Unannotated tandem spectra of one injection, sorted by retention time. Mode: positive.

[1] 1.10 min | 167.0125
M/Z  Int.
84.9597  100
102.0218  4
102.9481  7
102.9702  58
107.0856  5
109.0648  4
120.0809  4
120.9808  26
124.9561  5
125.9536  8
125.9641  27
125.9863  13
126.9554  14
126.9720  2
139.1230  5
142.9668  22
143.9670  6
143.9968  6
149.0233  68
149.0449  4
150.0267  4

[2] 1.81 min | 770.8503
M/Z  Int.
90.9767  9
158.9641  22
226.9515  100
294.9392  3
362.9260  16
430.9145  5

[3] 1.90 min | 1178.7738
M/Z  Int.
90.9766  11
158.9640  15
226.9513  69
294.9387  4
362.9253  49
430.9141  100
431.9175  3
498.9011  27
566.8883  16
634.8760  6
702.8633  5
770.8501  3

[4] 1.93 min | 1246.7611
M/Z  Int.
90.9767  11
158.9640  17
226.9514  61
294.9388  3
362.9254  50
430.9142  100
431.9178  2
498.9013  33
566.8884  23
634.8761  9
702.8630  6
770.8508  5
838.8377  3

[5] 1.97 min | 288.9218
M/Z  Int.
70.0651  2
90.9766  100
100.0756  4
220.9343  58
248.1371  5

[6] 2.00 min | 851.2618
M/Z  Int.
89.9686  7
90.9767  36
113.8682  7
113.9668  7
120.0034  8
158.9640  47
191.0768  10
226.9514  100
227.9545  7
236.9626  7
255.9788  10
288.9216  10
312.8243  7
327.0550  8
355.1691  8
357.7102  8
360.0109  7
455.4791  13
594.2693  9
728.7451  8
772.9976  9
851.2620  97

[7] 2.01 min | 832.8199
M/Z  Int.
90.9767  5
158.9643  4
220.9344  4
226.9514  11
288.9217  100
289.9253  3
356.9085  12
424.8968  15

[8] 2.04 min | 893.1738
M/Z  Int.
90.9767  28
113.8668  10
158.9643  30
168.9507  10
226.9514  100
267.0446  10
281.9940  53
349.9807  10
387.0885  9
407.1167  16
417.9680  60
429.0988  33
455.4725  10
485.9566  13
519.0675  15
591.1490  44
613.1323  38
689.2101  74
711.1923  31
733.1782  12
809.7479  11
845.1909  9

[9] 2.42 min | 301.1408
M/Z  Int.
70.0650  1
75.0330  1
110.0713  1
113.8703  2
116.0705  2
142.0862  2
155.0450  2
158.0924  3
173.0916  1
200.0441  2
237.0275  3
237.0843  1
245.0779  3
260.0440  3
261.1092  1
261.1230  2
261.1598  2
278.0539  2
282.1082  2
284.1230  2
296.1370  1
301.1404  100

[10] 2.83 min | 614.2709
M/Z  Int.
67.9615  1
96.8573  1
138.0475  2
154.9687  1
192.8036  2
314.0562  2
315.0629  9
349.2174  1
397.1294  2
414.1563  24
415.1549  2
454.1501  2
455.4875  2
468.1680  2
476.1196  2
496.1610  18
497.1659  2
513.1887  2
514.1733  2
525.9133  2
597.2475  2
614.2717  100

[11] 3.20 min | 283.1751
M/Z  Int.
89.0596  4
133.0859  2
152.0318  6
154.0837  5
162.0219  3
183.1104  18
211.0865  4
219.1103  2
223.0866  5
235.0864  2
237.1021  6
239.0813  11
247.0866  3
249.1021  21
265.0970  4
265.1159  4
266.1288  8
267.1126  100

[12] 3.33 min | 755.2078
M/Z  Int.
56.0634  3
89.9696  4
184.0448  3
277.3247  4
339.9050  4
372.7427  4
408.6622  5
451.3324  4
455.4803  4
472.0710  4
474.8924  5
692.2135  21
755.2084  100

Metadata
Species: Micromonospora chokoriensis
Instrument: Q Exactive
Study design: Micromonospora chokoriensis strains were grown on A1 agar and extracted to look for desferrioxamine and ferrioxamine siderophores.
Medium: A1 agar
Extract: Bligh and Dyer extraction, lower layer, methanol reconstituted
Method: Q Exactive
Project: Micromonospora DesFerrioxamines
Repository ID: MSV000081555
